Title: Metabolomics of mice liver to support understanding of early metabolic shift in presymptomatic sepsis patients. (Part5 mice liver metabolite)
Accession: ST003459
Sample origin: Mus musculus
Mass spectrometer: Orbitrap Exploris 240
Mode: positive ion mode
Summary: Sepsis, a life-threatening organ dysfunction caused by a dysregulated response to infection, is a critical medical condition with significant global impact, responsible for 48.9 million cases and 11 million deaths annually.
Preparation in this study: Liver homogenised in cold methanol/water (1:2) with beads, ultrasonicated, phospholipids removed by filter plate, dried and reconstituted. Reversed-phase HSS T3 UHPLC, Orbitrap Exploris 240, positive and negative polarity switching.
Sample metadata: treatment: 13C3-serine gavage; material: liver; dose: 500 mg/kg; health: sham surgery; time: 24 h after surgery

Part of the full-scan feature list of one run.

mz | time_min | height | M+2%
494.264 | 5.76 | 3.1e5 | -
505.256 | 5.76 | 1.8e5 | -
261.145 | 5.78 | 5.5e5 | -
281.150 | 5.78 | 4.9e5 | -
283.104 | 5.78 | 2.3e5 | -
302.160 | 5.78 | 2.2e5 | -
430.229 | 5.78 | 2.1e5 | -
473.308 | 5.78 | 1.3e5 | -
279.134 | 5.78 | 1.1e5 | -
481.193 | 5.78 | 1.0e5 | -
461.211 | 5.79 | 8.7e5 | -
350.153 | 5.79 | 5.9e5 | 16
258.074 | 5.79 | 5.2e5 | -
423.224 | 5.79 | 3.2e5 | -
360.213 | 5.79 | 2.9e5 | -
629.670 | 5.79 | 2.4e5 | -
592.619 | 5.79 | 1.8e5 | -
393.225 | 5.79 | 1.3e5 | -
415.737 | 5.79 | 1.2e5 | -
595.353 | 5.79 | 1.2e5 | -
446.272 | 5.79 | 1.0e5 | -
118.086 | 5.80 | 9.2e5 | -
90.055 | 5.80 | 9.2e5 | -
243.134 | 5.80 | 7.6e5 | -
184.097 | 5.80 | 4.8e5 | -
269.159 | 5.80 | 4.6e5 | -
120.081 | 5.80 | 3.0e5 | -
282.142 | 5.80 | 2.8e5 | -
598.308 | 5.80 | 1.9e5 | -
246.114 | 5.80 | 1.5e5 | -
501.754 | 5.80 | 1.0e5 | -
259.105 | 5.80 | 9.7e4 | -
573.781 | 5.80 | 9.7e4 | -
249.127 | 5.81 | 7.0e5 | -
384.115 | 5.81 | 2.3e5 | -
429.725 | 5.81 | 2.1e5 | -
382.197 | 5.81 | 1.3e5 | -
591.299 | 5.81 | 1.2e5 | -
179.070 | 5.82 | 6.9e5 | -
265.122 | 5.82 | 3.7e5 | -
136.076 | 5.82 | 2.4e5 | -
218.079 | 5.82 | 2.2e5 | -
206.139 | 5.82 | 2.0e5 | -
137.060 | 5.82 | 1.1e5 | -
311.160 | 5.82 | 1.0e5 | -
467.348 | 5.82 | 9.3e4 | -
221.170 | 5.83 | 5.0e5 | -
340.150 | 5.83 | 1.5e5 | -
234.178 | 5.83 | 1.4e5 | -
362.132 | 5.83 | 1.3e5 | -
543.825 | 5.83 | 1.0e5 | -
657.357 | 5.83 | 1.0e5 | -
288.192 | 5.83 | 9.6e4 | -
402.211 | 5.83 | 9.4e4 | -
189.123 | 5.84 | 6.0e5 | -
254.094 | 5.84 | 4.3e5 | -
247.129 | 5.84 | 3.4e5 | -
458.309 | 5.84 | 3.3e5 | -
659.372 | 5.84 | 2.8e5 | -
477.235 | 5.84 | 2.4e5 | -
143.118 | 5.84 | 1.9e5 | -
559.284 | 5.84 | 1.3e5 | -
223.108 | 5.85 | 1.1e6 | -
501.314 | 5.85 | 4.5e5 | -
523.257 | 5.85 | 4.0e5 | -
406.261 | 5.85 | 1.8e5 | -
354.195 | 5.85 | 1.7e5 | -
104.071 | 5.85 | 1.4e5 | -
300.155 | 5.85 | 1.3e5 | -
572.258 | 5.85 | 1.3e5 | -
373.256 | 5.85 | 1.2e5 | -
425.215 | 5.85 | 1.2e5 | -
132.102 | 5.87 | 8.6e5 | -
373.244 | 5.87 | 8.6e5 | -
225.121 | 5.87 | 5.1e5 | -
157.134 | 5.87 | 3.0e5 | -
423.235 | 5.87 | 1.7e5 | -
490.935 | 5.87 | 1.6e5 | -
185.128 | 5.87 | 1.6e5 | -
274.176 | 5.87 | 1.1e5 | -
290.171 | 5.88 | 8.8e5 | -
312.153 | 5.88 | 7.1e5 | -
300.217 | 5.88 | 4.3e5 | -
401.287 | 5.88 | 1.7e5 | -
201.123 | 5.88 | 1.3e5 | -
256.850 | 5.89 | 4.9e5 | -
255.132 | 5.89 | 3.6e5 | -
306.145 | 5.89 | 1.9e5 | -
252.109 | 5.89 | 1.5e5 | -
215.139 | 5.89 | 1.4e5 | -
364.719 | 5.90 | 3.3e5 | -
333.192 | 5.90 | 2.1e5 | -
589.260 | 5.90 | 1.7e5 | -
417.246 | 5.90 | 1.4e5 | -
314.716 | 5.91 | 1.0e6 | -
254.094 | 5.91 | 5.9e5 | -
253.128 | 5.91 | 5.8e5 | -
281.099 | 5.91 | 5.5e5 | -
347.193 | 5.91 | 4.2e5 | -
369.175 | 5.91 | 4.0e5 | -
